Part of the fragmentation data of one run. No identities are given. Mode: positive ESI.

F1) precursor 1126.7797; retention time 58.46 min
ProductMz,int
497.507,0.18
523.449,0.16
524.477,0.18
550.583,0.16
577.720,0.22
622.854,0.24
640.973,1.00
650.942,0.33
692.712,0.22
802.892,0.51
813.921,0.17
965.192,0.15
982.261,0.15
1015.274,0.29
1053.900,0.13
1056.119,0.27
1109.172,0.74
1110.134,0.19

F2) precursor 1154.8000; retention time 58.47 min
ProductMz,int
499.670,0.22
568.533,0.31
571.794,0.22
666.933,0.56
668.019,0.39
668.983,0.71
772.018,0.23
785.991,0.33
830.733,0.34
853.138,0.23
918.960,0.25
982.812,0.20
993.109,1.00
1065.115,0.20
1087.156,0.18
1123.174,0.32
1130.918,0.21
1137.177,0.84

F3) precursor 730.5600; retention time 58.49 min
ProductMz,int
95.086,0.03
97.102,0.03
109.101,0.02
184.073,0.28
266.255,0.02
292.300,0.03
293.302,0.04
339.289,0.66
340.293,1.00
341.295,0.59
390.277,0.09
391.280,0.18
392.284,0.12

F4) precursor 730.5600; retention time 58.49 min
ProductMz,int
390.433,0.76
391.427,1.00
392.422,0.35
561.701,0.03
711.794,0.28
712.779,0.21

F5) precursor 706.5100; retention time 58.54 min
ProductMz,int
184.073,1.00
185.076,0.03
211.844,0.03
228.289,0.03
256.206,0.03
281.314,0.04
311.829,0.03
339.291,0.06
340.292,0.16
341.295,0.18
342.298,0.16
343.303,0.06
389.888,0.03
399.165,0.03
399.935,0.03
558.464,0.03
625.705,0.03
689.183,0.02

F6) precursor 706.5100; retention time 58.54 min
ProductMz,int
184.131,0.20
339.375,0.06
365.382,0.59
366.411,1.00
367.389,0.70
368.456,0.15
392.388,0.04
563.675,0.11
564.809,0.26
565.750,0.90
647.153,0.05
649.699,0.11
650.670,0.07
661.702,0.27
686.721,0.04
687.803,0.25
688.874,0.35
689.771,0.08

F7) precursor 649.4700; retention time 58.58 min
ProductMz,int
536.548,0.03
537.546,0.07
591.708,0.02
592.649,0.30
593.595,1.00
594.537,0.03
630.813,0.03
631.860,0.03

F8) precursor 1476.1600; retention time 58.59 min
ProductMz,int
340.388,0.17
629.717,0.47
630.826,0.98
631.785,1.00
632.882,0.24
703.805,0.21
705.815,0.22
729.304,0.12
746.904,0.38
747.838,0.25
748.918,0.22
771.082,0.24
771.885,0.49
772.860,0.86
773.939,0.43
774.962,0.33
996.343,0.33
1466.844,0.15

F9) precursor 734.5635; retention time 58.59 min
ProductMz,int
184.130,1.00
185.129,0.06
592.720,0.15
593.718,0.16
647.650,0.10
673.730,0.02
715.885,0.04
716.774,0.08

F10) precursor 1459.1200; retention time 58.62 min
ProductMz,int
391.413,0.30
392.418,0.14
587.740,0.06
588.914,0.09
589.813,0.10
591.621,0.03
711.820,0.02
712.852,0.04
713.933,0.04
728.769,0.50
729.880,1.00
730.765,0.91
731.867,0.24
977.242,0.03
978.234,0.14
979.143,0.31
980.196,0.16
1119.487,0.02

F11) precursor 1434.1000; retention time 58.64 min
ProductMz,int
390.345,0.48
391.478,0.58
563.847,0.24
564.759,0.28
565.788,0.21
591.888,0.38
702.680,0.20
703.780,0.57
704.859,0.81
705.858,0.77
706.842,0.26
729.772,1.00
730.839,0.83
731.764,0.73
732.769,0.52
953.194,0.20
954.302,0.57
955.111,0.26

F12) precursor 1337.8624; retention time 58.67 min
ProductMz,int
528.354,0.03
548.744,0.03
550.761,0.09
566.826,0.14
568.721,0.05
769.860,0.04
770.840,0.34
771.919,0.13
772.953,1.00
800.966,0.05
911.012,0.07
955.398,0.03
987.278,0.04
1135.015,0.12
1221.304,0.05
1277.321,0.04
1280.222,0.04
1337.880,0.04

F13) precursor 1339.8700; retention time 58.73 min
ProductMz,int
566.925,0.03
567.806,0.04
568.871,0.11
584.905,0.02
591.884,0.02
746.986,0.02
760.792,0.02
770.915,0.11
771.994,0.10
772.897,1.00
773.930,0.43
774.925,0.10
955.073,0.02
1112.892,0.03
1117.308,0.03
1277.143,0.02
1322.279,0.04

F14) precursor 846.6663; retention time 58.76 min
ProductMz,int
104.107,0.48
121.080,0.03
124.999,0.04
152.055,0.02
184.073,1.00
185.076,0.03
260.792,0.03
262.120,0.03
283.260,0.04
309.279,0.05
407.305,0.03
531.794,0.03
605.537,0.03
641.174,0.02
661.602,0.09
703.905,0.02
758.261,0.03
776.708,0.02

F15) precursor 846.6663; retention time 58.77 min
ProductMz,int
184.189,0.05
262.211,0.02
659.925,0.12
660.814,0.19
661.799,1.00
662.612,0.04
705.959,0.07
786.986,0.02
788.971,0.20
810.984,0.02
828.206,0.02
828.911,0.16

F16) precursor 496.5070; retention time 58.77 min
ProductMz,int
123.135,0.05
167.217,0.05
440.383,0.05
460.806,0.06
461.672,1.00
466.736,0.06
477.844,0.03
478.693,0.21
479.672,0.39

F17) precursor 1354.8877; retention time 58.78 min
ProductMz,int
566.722,0.12
567.877,0.06
584.811,0.02
746.948,0.16
770.833,0.48
771.907,0.26
772.912,0.04
773.806,0.04
786.938,0.15
787.891,0.08
788.827,1.00
789.809,0.63
839.844,0.03
1337.612,0.02

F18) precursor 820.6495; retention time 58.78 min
ProductMz,int
104.107,0.05
184.073,1.00
185.077,0.03
246.089,0.06
255.231,0.32
283.263,0.32
311.294,0.31
679.558,0.02

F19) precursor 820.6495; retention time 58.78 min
ProductMz,int
184.133,0.41
246.265,0.12
260.329,0.04
387.467,0.04
519.530,0.05
633.755,0.04
635.023,0.16
635.857,0.78
640.940,0.03
679.858,1.00
761.738,0.28
762.805,0.21
763.645,0.05
777.823,0.08
784.256,0.04
784.965,0.03
802.924,0.83
803.924,0.13

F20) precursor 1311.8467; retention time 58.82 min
ProductMz,int
566.840,0.12
569.860,0.02
696.805,0.03
744.960,0.15
745.758,0.02
746.883,1.00
772.991,0.05
773.978,0.04
774.990,0.03
788.943,0.04
943.208,0.04
1189.125,0.04
1200.495,0.05
1294.599,0.04
1305.498,0.03

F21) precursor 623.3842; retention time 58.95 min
ProductMz,int
399.135,0.06
455.197,0.36
511.260,1.00
567.322,0.16

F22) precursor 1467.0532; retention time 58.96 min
ProductMz,int
390.414,0.35
587.737,0.17
720.871,0.38
728.714,1.00
733.746,0.16
740.784,0.76
746.806,0.38
747.784,0.31
748.946,0.44
761.854,0.20
766.973,0.33
812.841,0.18
814.793,0.40
863.778,0.16
951.070,0.20
965.229,0.25
989.210,0.40
1431.019,0.21

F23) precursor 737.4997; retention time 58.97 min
ProductMz,int
102.995,0.03
113.130,0.03
184.073,1.00
185.077,0.25
186.078,0.17
187.081,0.03
203.038,0.03
223.108,0.03
274.750,0.03
292.299,0.10
293.303,0.04
368.362,0.07
444.759,0.03
453.004,0.03
501.855,0.03
548.876,0.04
612.586,0.03
704.626,0.04

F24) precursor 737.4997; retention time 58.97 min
ProductMz,int
184.172,1.00
185.238,0.40
186.239,0.27
564.806,0.09
590.879,0.33
596.844,0.10
612.752,0.39
613.786,0.22
674.958,0.11
677.839,0.11
679.846,0.12
680.751,0.09
681.816,0.28
693.853,0.11
706.028,0.12
718.945,0.45
719.969,0.36
720.869,0.11

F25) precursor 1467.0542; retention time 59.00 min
ProductMz,int
650.713,0.14
678.752,0.12
720.824,1.00
728.775,0.12
746.913,0.89
747.846,0.40
829.264,0.14
838.996,0.15
850.696,0.25
889.921,0.15
905.140,0.13
929.969,0.17
960.209,0.12
1097.066,0.18
1275.644,0.70
1321.426,0.18
1372.617,0.12
1394.790,0.32

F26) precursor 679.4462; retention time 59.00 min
ProductMz,int
533.830,0.03
538.754,0.13
566.640,0.05
567.601,0.08
619.883,0.03
621.826,0.11
622.660,0.50
623.665,1.00
624.885,0.06
633.968,0.05
643.951,0.03
660.832,0.10
661.817,0.19
662.876,0.08

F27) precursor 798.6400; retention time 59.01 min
ProductMz,int
184.203,0.95
185.213,0.02
655.880,0.08
656.906,0.16
657.821,1.00
658.702,0.02

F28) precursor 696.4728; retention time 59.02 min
ProductMz,int
451.443,0.05
456.810,0.05
551.671,0.10
555.477,0.04
576.892,0.04
607.792,0.04
623.398,0.35
627.120,0.04
636.816,0.08
638.824,0.08
639.751,0.09
640.620,0.07
660.930,0.05
662.542,0.04
677.882,0.29
678.967,1.00
679.685,0.97
680.724,0.05

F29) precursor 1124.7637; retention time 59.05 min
ProductMz,int
319.956,0.19
494.447,0.16
512.552,0.18
520.373,0.25
525.621,0.15
537.439,0.14
538.614,1.00
620.801,0.16
638.014,0.13
735.975,0.15
841.848,0.19
859.044,0.17
927.383,0.21
944.978,0.28
1012.405,0.22
1013.110,0.18
1066.910,0.17
1089.481,0.22

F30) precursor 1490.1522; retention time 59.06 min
ProductMz,int
362.253,0.06
629.886,0.25
720.899,0.32
732.944,0.11
744.364,0.14
746.866,0.32
750.289,0.07
762.846,0.40
770.826,0.19
773.129,0.21
788.892,1.00
879.665,0.07
956.240,0.12
1067.964,0.06
1371.340,0.10
1403.229,0.08
1425.297,0.09
1462.427,0.07

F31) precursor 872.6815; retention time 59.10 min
ProductMz,int
184.205,0.18
312.341,0.03
587.656,0.06
627.775,0.04
685.924,0.08
686.936,0.14
687.847,1.00
731.905,0.05
742.721,0.08
751.851,0.11
760.047,0.13
760.989,0.05
774.916,0.09
812.865,0.07
813.953,0.13
814.931,0.36
855.060,0.14
855.975,0.04

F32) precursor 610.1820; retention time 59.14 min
ProductMz,int
149.045,0.16
167.055,0.06
221.084,0.26
225.043,0.03
239.095,0.17
281.051,0.11
285.009,0.30
299.062,0.22
344.976,0.05
355.070,1.00
373.080,0.02
400.985,0.10
415.036,0.10
418.995,0.08
489.055,0.02

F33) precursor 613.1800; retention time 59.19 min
ProductMz,int
149.045,0.42
221.084,0.37
222.084,0.28
223.081,0.22
239.095,0.25
240.096,0.17
285.009,0.46
286.010,0.42
287.006,0.51
288.006,0.24
299.062,0.23
300.062,0.28
301.059,0.27
355.069,0.47
356.070,0.83
357.067,1.00
358.068,0.98
556.398,0.19

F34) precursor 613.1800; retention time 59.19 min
ProductMz,int
221.215,0.04
281.234,0.03
282.204,0.04
283.198,0.04
355.272,0.45
356.287,0.63
357.266,1.00
358.224,0.58
359.013,0.05
372.308,0.04
373.285,0.06
374.279,0.03
556.648,0.11
557.717,0.03
579.291,0.05
580.334,0.09
595.539,0.06
596.393,0.04

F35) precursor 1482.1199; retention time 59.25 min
ProductMz,int
365.424,0.19
390.378,0.31
391.410,0.02
488.383,0.03
587.840,0.08
613.837,0.12
692.867,0.02
710.858,0.03
728.755,0.60
729.712,0.05
736.903,0.03
752.909,0.02
754.738,1.00
761.788,0.02
762.815,0.02
977.071,0.29
1003.156,0.10
1005.280,0.02

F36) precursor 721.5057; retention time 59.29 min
ProductMz,int
184.099,1.00
185.090,0.31
579.858,0.10
580.752,0.48
581.761,0.31
598.783,0.04
622.060,0.02
663.629,0.30
665.656,0.06
676.674,0.13
677.726,0.05
679.680,0.03
703.796,0.07
704.888,0.08
705.719,0.04

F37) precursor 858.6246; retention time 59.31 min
ProductMz,int
195.094,0.07
196.235,1.00
246.181,0.29
603.793,0.04
673.819,0.36
717.841,0.02
840.308,0.03
841.023,0.06

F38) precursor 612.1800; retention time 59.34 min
ProductMz,int
149.045,0.22
221.084,0.27
223.080,0.11
239.094,0.18
241.091,0.09
281.051,0.11
283.047,0.08
285.009,0.26
286.009,0.12
287.006,0.21
299.061,0.19
301.059,0.14
355.069,0.64
356.070,0.34
357.067,1.00
402.982,0.11
417.034,0.11
420.992,0.10

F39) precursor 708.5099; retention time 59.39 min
ProductMz,int
383.140,0.02
439.203,0.22
495.265,1.00
551.328,0.46
607.390,0.09

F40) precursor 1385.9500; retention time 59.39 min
ProductMz,int
332.765,0.50
345.186,0.34
596.124,0.33
604.312,0.66
629.931,0.46
781.326,0.57
788.908,0.76
814.870,0.64
840.899,0.42
857.771,0.41
942.753,0.60
1011.262,0.60
1097.644,0.42
1170.333,0.44
1184.081,0.34
1289.015,0.29
1314.471,0.49
1345.073,1.00

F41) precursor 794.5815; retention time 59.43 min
ProductMz,int
184.200,0.15
240.826,0.05
296.191,0.06
528.590,0.05
609.863,0.09
631.905,0.05
652.073,0.07
652.887,0.15
653.882,0.41
664.245,0.11
719.568,0.04
721.056,0.13
735.738,0.84
736.615,0.12
751.754,1.00
776.134,0.06
776.760,0.05
781.174,0.11

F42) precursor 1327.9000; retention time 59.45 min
ProductMz,int
383.036,0.06
439.502,0.08
440.512,0.13
441.481,0.06
495.477,0.08
497.533,0.12
551.648,0.22
552.563,0.29
553.620,0.21
607.722,0.44
608.665,0.74
609.842,0.15
663.779,0.77
664.796,1.00
665.649,0.69
666.452,0.08
1130.631,0.05
1196.849,0.05

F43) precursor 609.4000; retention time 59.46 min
ProductMz,int
327.062,0.04
383.127,0.02
440.206,0.07
441.207,0.08
495.271,0.04
496.267,0.50
497.271,1.00
552.331,0.17
553.333,0.81
609.396,0.18

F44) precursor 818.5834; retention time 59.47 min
ProductMz,int
156.138,1.00
184.073,0.37
185.076,0.12
186.077,0.10
187.081,0.02
383.127,0.02
551.315,0.03

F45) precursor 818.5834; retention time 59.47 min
ProductMz,int
184.221,0.11
632.115,0.04
632.928,0.06
633.885,1.00
663.724,0.90
665.151,0.03
677.965,0.04
775.852,0.06
801.066,0.04

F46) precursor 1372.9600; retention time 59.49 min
ProductMz,int
331.835,0.09
528.006,0.08
560.655,0.09
585.946,0.23
587.522,0.09
729.202,0.18
756.118,0.08
760.749,0.09
787.052,0.21
789.018,1.00
790.030,0.71
801.126,0.21
958.672,0.11
964.286,0.16
986.974,0.09
1060.069,0.11
1072.986,0.11
1213.702,0.41

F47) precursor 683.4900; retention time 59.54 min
ProductMz,int
209.183,0.13
274.889,0.10
323.857,0.18
341.222,0.35
395.864,0.10
402.948,0.17
457.505,0.51
491.963,0.16
503.774,0.14
545.932,0.92
595.917,0.11
608.966,1.00
620.426,0.17
623.210,0.63
641.790,0.43
651.179,0.10
652.634,0.14
659.095,0.29

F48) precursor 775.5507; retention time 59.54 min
ProductMz,int
120.966,0.06
164.008,0.12
184.073,1.00
255.232,0.04
283.263,0.18
311.293,0.06
327.071,0.04
467.252,0.03
495.247,0.05
607.387,0.02
613.551,0.03
635.536,0.05
733.515,0.09

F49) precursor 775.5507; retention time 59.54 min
ProductMz,int
184.172,0.50
185.140,0.03
284.033,0.02
412.489,0.06
467.571,0.03
591.849,0.12
592.681,0.04
634.780,0.03
635.872,0.30
653.939,0.09
663.629,0.36
664.495,0.08
679.214,0.02
715.954,0.03
732.779,0.02
733.780,1.00
758.713,0.09
759.815,0.03

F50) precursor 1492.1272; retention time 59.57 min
ProductMz,int
605.755,0.65
606.778,1.00
607.783,0.41
746.824,0.39
747.823,0.63
748.802,0.36

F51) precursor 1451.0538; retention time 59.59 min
ProductMz,int
441.522,0.15
487.015,0.16
588.607,0.15
605.840,0.20
607.028,0.28
607.792,0.26
608.787,0.23
705.924,0.14
747.045,0.26
747.805,0.23
749.937,0.18
788.801,0.24
871.676,0.28
1117.651,0.24
1185.868,0.18
1265.789,0.47
1328.689,1.00
1391.014,0.27

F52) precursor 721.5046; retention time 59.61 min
ProductMz,int
184.157,1.00
185.016,0.13
229.033,0.08
243.243,0.05
461.654,0.05
500.391,0.05
538.127,0.07
547.030,0.08
557.281,0.10
579.849,0.26
580.739,0.12
621.580,0.06
627.136,0.07
664.678,0.43
665.814,0.15
692.808,0.05
717.472,0.05
719.312,0.06

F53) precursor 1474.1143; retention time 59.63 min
ProductMz,int
587.751,0.04
605.784,1.00
606.973,0.03
631.786,0.02
728.729,0.52
745.953,0.07
746.777,0.65
747.500,0.03
969.238,0.06
995.183,0.08
997.240,0.05

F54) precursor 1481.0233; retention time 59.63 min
ProductMz,int
605.851,0.64
606.758,0.45
754.070,1.00
755.835,0.29
760.877,0.77
825.618,0.19
965.738,0.42
976.131,0.26
993.341,0.62
1135.113,0.19
1287.255,0.23
1342.933,0.19
1392.014,0.21
1395.290,0.73
1453.172,0.19
1462.205,0.24
1470.975,0.28
1478.503,0.23

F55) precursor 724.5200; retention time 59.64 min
ProductMz,int
386.436,0.08
400.872,0.08
484.548,0.09
500.048,0.07
570.639,0.11
583.839,0.13
600.802,0.08
605.968,0.08
609.555,0.10
663.697,0.28
664.828,0.68
665.735,0.96
667.868,0.18
669.267,0.21
681.781,1.00
705.888,0.14
707.021,0.32
710.040,0.05

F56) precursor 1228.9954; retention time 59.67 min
ProductMz,int
303.263,0.24
386.351,0.20
436.137,0.29
443.172,0.22
458.244,0.42
619.612,0.43
627.598,0.21
668.720,0.18
800.146,0.21
818.049,0.48
834.956,1.00
873.011,0.17
942.062,0.30
1107.133,0.23
1118.325,0.40
1168.731,0.45
1212.686,0.53
1222.763,0.18

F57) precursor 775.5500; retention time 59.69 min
ProductMz,int
113.107,0.05
124.999,0.03
129.923,0.03
145.918,0.03
184.073,1.00
184.213,0.03
185.076,0.13
185.157,0.03
186.078,0.06
333.766,0.03
384.922,0.03
471.090,0.03
495.250,0.08
551.307,0.06
552.314,0.05
608.398,0.04
634.576,0.18
755.470,0.03

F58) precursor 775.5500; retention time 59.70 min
ProductMz,int
184.178,0.15
185.203,0.04
186.189,0.03
606.910,0.03
632.897,0.21
633.862,0.21
634.818,1.00
635.924,0.03
732.798,0.02
757.033,0.02
757.899,0.06

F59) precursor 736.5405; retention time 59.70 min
ProductMz,int
124.981,0.03
132.906,0.03
162.799,0.03
184.073,0.58
185.076,0.15
186.077,0.06
227.200,0.05
242.834,0.03
256.888,0.03
266.284,0.87
292.300,1.00
320.329,0.05
365.901,0.03
405.995,0.03
551.332,0.05
608.366,0.03
641.718,0.03
649.198,0.03

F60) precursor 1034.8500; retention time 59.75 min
ProductMz,int
374.763,0.61
397.864,0.27
424.481,0.31
429.297,0.47
612.097,0.37
665.031,0.53
688.056,1.00
696.161,0.47
714.890,0.48
725.774,0.37
829.413,0.26
830.496,0.32
863.982,0.28
923.793,0.58
975.013,0.42
976.817,0.56
1015.243,0.31
1017.165,0.77

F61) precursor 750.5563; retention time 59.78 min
ProductMz,int
186.185,0.04
390.407,0.04
391.070,0.05
467.564,0.07
549.152,0.06
606.804,0.09
607.730,0.68
608.795,0.18
609.812,1.00
623.981,0.08
624.816,0.06
626.967,0.13
649.867,0.18
663.829,0.44
676.918,0.08
707.703,0.15
714.892,0.08
732.888,0.10

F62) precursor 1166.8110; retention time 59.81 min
ProductMz,int
350.250,0.08
586.600,0.09
604.888,0.18
662.853,0.10
678.719,0.11
680.968,1.00
787.058,0.10
798.038,0.09
828.604,0.11
842.995,0.32
923.125,0.08
948.447,0.08
951.299,0.09
971.088,0.09
1109.093,0.17
1136.654,0.19
1138.744,0.10
1149.395,0.15

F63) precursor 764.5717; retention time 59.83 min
ProductMz,int
184.184,1.00
185.216,0.34
262.234,0.07
281.205,0.06
579.812,0.23
584.834,0.38
586.812,0.09
602.856,0.08
609.773,0.21
663.764,0.27
664.757,0.39
665.674,0.93
708.778,0.10
720.927,0.07
721.906,0.08
745.996,0.12
746.898,0.23
747.912,0.17

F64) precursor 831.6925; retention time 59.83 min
ProductMz,int
184.127,1.00
184.854,0.13
646.796,0.02
773.925,0.03
813.939,0.16

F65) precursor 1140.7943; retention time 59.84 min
ProductMz,int
311.372,0.76
536.514,0.26
564.597,0.23
580.617,0.37
630.803,0.38
654.973,0.65
816.896,0.56
873.808,0.24
911.174,0.27
977.042,0.36
979.067,1.00
981.968,0.28
997.121,0.24
1029.381,0.31
1097.108,0.27
1122.978,0.29
1124.067,0.43
1129.181,0.24

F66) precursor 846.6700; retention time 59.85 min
ProductMz,int
591.876,0.04
659.928,0.10
660.864,0.14
661.822,1.00
705.891,0.04
788.953,0.16
814.927,0.03
828.036,0.02
829.010,0.11
829.987,0.03

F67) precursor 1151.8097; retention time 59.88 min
ProductMz,int
291.257,0.39
297.349,0.39
382.435,0.23
561.613,0.46
571.775,0.27
591.914,0.26
596.477,0.54
644.925,0.34
789.773,0.24
829.208,0.22
896.895,0.37
935.475,0.49
946.508,0.36
964.147,0.80
987.946,0.42
990.212,0.75
1095.860,0.43
1134.166,1.00

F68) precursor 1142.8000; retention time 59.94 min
ProductMz,int
290.328,0.29
370.372,0.32
526.412,0.17
530.672,0.16
538.541,0.90
540.648,0.14
638.745,0.33
640.885,0.15
654.816,0.23
656.746,1.00
772.785,0.35
774.984,0.17
818.594,0.29
866.580,0.17
980.943,0.56
1014.083,0.17
1042.993,0.17
1125.253,0.76

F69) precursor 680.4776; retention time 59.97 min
ProductMz,int
424.424,0.02
550.685,0.05
599.786,0.03
617.841,0.03
620.857,0.02
622.872,0.04
623.720,0.03
624.758,0.03
644.952,0.06
645.925,0.02
662.103,0.10
662.860,1.00
663.765,0.19

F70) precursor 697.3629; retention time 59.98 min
ProductMz,int
340.141,0.27
566.784,0.22
641.631,0.06
678.292,0.03
679.138,0.17
680.397,1.00
681.109,0.02

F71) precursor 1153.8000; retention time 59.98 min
ProductMz,int
479.868,0.25
549.412,0.30
550.517,0.23
603.260,0.22
616.882,0.33
649.857,0.33
655.962,0.31
736.071,0.45
784.968,0.25
788.878,0.24
967.800,0.34
1041.426,0.39
1042.624,0.54
1050.268,0.24
1073.572,0.30
1093.952,0.56
1096.295,0.25
1136.272,1.00

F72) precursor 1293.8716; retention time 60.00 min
ProductMz,int
488.506,0.25
683.302,0.23
685.523,0.18
711.678,0.25
744.784,0.28
815.111,0.27
929.205,0.31
937.197,0.20
984.129,0.23
1040.923,0.56
1091.106,0.38
1129.902,0.43
1147.347,0.30
1182.430,1.00
1200.159,0.23
1201.369,0.21
1241.227,0.17
1276.521,0.72

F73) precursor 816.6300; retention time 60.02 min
ProductMz,int
184.163,1.00
185.149,0.29
186.175,0.08
631.800,0.27

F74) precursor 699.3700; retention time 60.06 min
ProductMz,int
340.297,0.07
342.260,0.12
419.499,0.03
567.925,0.04
568.835,0.12
642.031,0.03
681.147,0.11
682.433,1.00

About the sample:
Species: Homo sapiens
Acquired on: LTQ Orbitrap Velos
Study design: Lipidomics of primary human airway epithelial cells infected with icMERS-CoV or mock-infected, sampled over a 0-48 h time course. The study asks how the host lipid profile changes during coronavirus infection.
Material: primary human airway epithelial cells
Method: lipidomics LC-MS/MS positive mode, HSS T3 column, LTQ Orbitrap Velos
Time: 12 h
Treatment: mock infection
Dataset: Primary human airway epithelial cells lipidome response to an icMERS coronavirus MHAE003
